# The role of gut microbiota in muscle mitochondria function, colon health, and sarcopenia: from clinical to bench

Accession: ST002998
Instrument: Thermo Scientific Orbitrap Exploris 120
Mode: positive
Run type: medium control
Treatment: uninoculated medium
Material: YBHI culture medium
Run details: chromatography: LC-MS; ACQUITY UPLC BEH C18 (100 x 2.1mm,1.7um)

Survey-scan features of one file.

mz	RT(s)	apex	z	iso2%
387.3	166	5.8e6	-	-
132.1	166	3.0e8	1	-
86.1	166	1.2e8	1	-
247.2	166	3.1e7	1	-
252.1	166	6.2e6	-	-
246.2	166	5.4e6	-	-
203.1	166	4.5e6	-	-
263.1	166	4.1e6	-	-
397.2	167	1.8e7	1	-
528.3	167	1.0e7	1	-
647.4	167	1.0e7	1	-
552.3	167	8.6e6	1	-
619.3	167	7.1e6	1	7
530.3	168	1.3e8	1	6
368.2	168	5.3e6	1	-
132.1	169	1.0e8	-	-
130.1	169	6.9e6	-	-
279.1	170	1.3e7	-	-
330.2	170	7.6e6	-	-
711.4	170	4.3e6	1	-
652.4	170	3.2e8	1	8
242.2	170	2.6e7	1	5
72.5	170	1.3e7	-	-
266.1	170	1.1e7	-	-
470.3	170	9.6e6	-	-
237.1	170	6.8e6	-	-
781.5	170	5.7e6	1	-
253.1	170	5.5e6	-	-
72.6	170	4.4e6	-	-
479.2	170	4.3e6	1	-
769.5	170	4.2e6	1	-
893.6	170	4.1e6	1	-
150.1	171	1.6e8	1	4
674.4	171	7.2e7	1	8
189.1	171	6.1e7	1	-
133.0	171	2.7e7	-	-
690.4	171	1.2e7	1	12
456.3	171	6.6e6	1	-
320.2	171	6.2e6	1	-
239.1	171	5.4e6	-	-
805.4	172	2.4e7	1	14
241.2	172	7.1e6	-	-
518.3	172	7.0e6	-	-
601.3	172	4.4e6	-	-
465.3	172	3.9e6	-	-
138.1	173	1.4e7	-	-
304.2	173	5.7e6	1	-
442.3	174	8.6e6	1	-
1100.6	174	3.4e7	1	22
175.1	174	1.5e7	1	-
411.3	174	9.7e6	1	-
331.2	174	4.0e6	1	-
1122.6	175	6.8e6	1	26
561.3	175	4.5e6	1	8
215.1	176	1.1e8	1	1
470.3	176	3.6e7	1	4
576.3	176	2.6e7	1	7
295.2	176	5.7e6	1	-
587.3	176	4.0e6	-	-
260.2	176	1.3e8	1	1
519.3	176	6.7e6	1	-
602.4	176	5.1e6	1	-
282.1	176	4.0e6	-	-
246.1	177	3.6e7	1	-
205.1	177	1.7e7	1	8
486.3	177	6.9e6	1	15
402.2	177	5.3e6	1	-
290.2	177	4.8e6	1	-
380.2	177	4.6e6	1	13
256.2	178	2.3e7	-	-
286.2	178	8.3e6	1	-
631.3	178	7.6e6	1	-
354.2	178	5.6e6	-	-
376.2	178	6.4e6	1	-
753.4	179	4.2e6	1	-
276.2	180	5.1e6	1	-
366.2	180	1.8e8	1	2
392.2	180	6.4e6	1	-
731.4	180	4.9e6	1	-
118.1	181	2.1e8	1	-
269.2	181	1.7e8	1	1
72.1	181	9.2e7	1	-
706.3	181	1.3e7	1	9
698.4	181	8.2e6	1	-
617.3	181	6.8e6	1	16
316.2	181	4.4e6	1	-
306.2	181	4.3e6	-	-
358.2	181	3.8e6	1	-
254.2	182	4.3e8	1	-
182.1	182	8.5e7	1	-
165.1	182	1.9e7	-	-
136.1	182	5.1e6	-	-
387.2	182	4.6e6	1	-
371.2	182	4.3e6	-	-
736.4	182	4.0e6	-	-
229.2	182	8.3e6	1	-
310.1	182	5.3e6	-	-
348.1	182	4.0e6	-	-
254.2	183	3.5e8	1	-
245.1	183	5.3e6	-	-
144.1	183	3.9e6	-	-
206.0	184	1.0e7	-	-
251.0	185	5.0e6	-	-
332.9	186	1.0e8	1	27
136.9	186	9.6e7	1	13
234.9	186	7.8e7	1	21
192.0	186	4.4e7	1	15
528.8	186	3.1e7	1	-
626.8	186	3.0e7	1	-
430.9	186	2.1e7	1	-
116.1	186	2.1e7	1	-
628.8	186	1.4e7	1	21
387.9	186	1.3e7	1	29
530.8	186	1.3e7	1	18
681.9	186	1.0e7	1	-
583.9	186	9.6e6	1	-
724.8	186	9.2e6	1	-
432.9	186	7.8e6	-	-
290.0	186	7.4e6	-	-
485.9	186	6.7e6	1	-
726.8	186	5.3e6	1	-
683.9	186	5.2e6	-	-
822.8	186	4.9e6	1	-
176.9	188	1.6e7	-	-
158.1	188	9.3e6	1	-
196.0	188	8.3e6	1	8
94.9	188	5.3e6	-	-
228.2	188	4.0e6	-	-
234.0	188	3.9e6	-	-
466.2	190	1.7e7	1	8
428.2	190	1.1e7	1	-
347.2	190	7.2e6	1	-
508.2	191	1.7e7	1	5
674.3	192	4.6e7	1	8
712.3	192	3.9e7	1	13
1124.6	192	1.2e7	1	23
303.2	192	9.8e6	1	-
1162.6	192	6.2e6	1	29
341.1	192	4.9e6	1	-
254.2	192	6.9e7	1	-
751.4	192	1.2e7	1	12
161.1	192	1.1e7	-	-
525.3	192	4.2e6	1	6
221.1	192	3.9e6	-	-
191.1	194	5.9e6	1	-
796.4	195	6.2e7	1	18
482.2	195	1.2e7	1	10
262.1	195	9.5e6	1	-
306.0	195	6.2e6	-	-
300.1	195	4.5e6	1	-
758.4	196	1.0e8	1	11
555.2	196	2.1e7	1	6
444.2	196	2.1e7	1	4
491.2	196	1.7e7	1	5
346.1	196	1.1e7	-	-
326.2	196	5.7e6	1	-
84.3	196	4.3e6	-	-
414.2	196	4.1e6	1	-
226.2	196	3.6e7	1	-
85.1	196	7.1e6	-	-
780.4	197	4.2e6	-	-
1025.6	198	1.8e7	1	17
217.1	198	1.4e7	1	-
797.5	198	6.5e6	1	-
1063.5	198	4.8e6	1	25
346.2	198	4.1e6	1	18
397.2	198	3.9e7	1	13
359.3	198	8.1e6	-	-
294.2	198	5.8e6	1	-
258.1	199	1.4e7	1	-
267.1	199	1.1e7	1	-
575.3	200	4.0e6	-	-
187.1	200	5.1e7	1	4
360.2	200	6.3e6	1	-
730.4	201	1.2e8	1	11
475.2	201	5.4e7	1	3
288.2	201	5.2e7	1	-
513.2	201	1.6e7	1	7
588.3	201	1.6e7	1	8
207.1	201	9.6e6	1	-
697.3	201	6.4e6	1	16
645.3	201	5.0e6	1	15
81.2	201	4.7e6	-	-
343.2	201	4.7e6	1	-
545.3	201	4.2e6	1	29
501.3	202	1.2e7	1	5
659.3	202	1.1e7	1	8
147.1	202	9.4e6	-	-
681.3	202	1.1e7	1	14
497.2	202	1.0e7	1	-
843.4	202	7.5e6	1	15
523.2	202	7.4e6	1	-
322.2	202	6.8e6	1	-
752.3	202	4.5e6	1	-
225.0	204	4.1e6	-	-
134.0	205	4.4e7	1	-
90.1	205	7.8e6	-	-
298.0	206	6.1e7	1	-
544.0	206	3.2e7	1	-
462.0	206	3.1e7	1	-
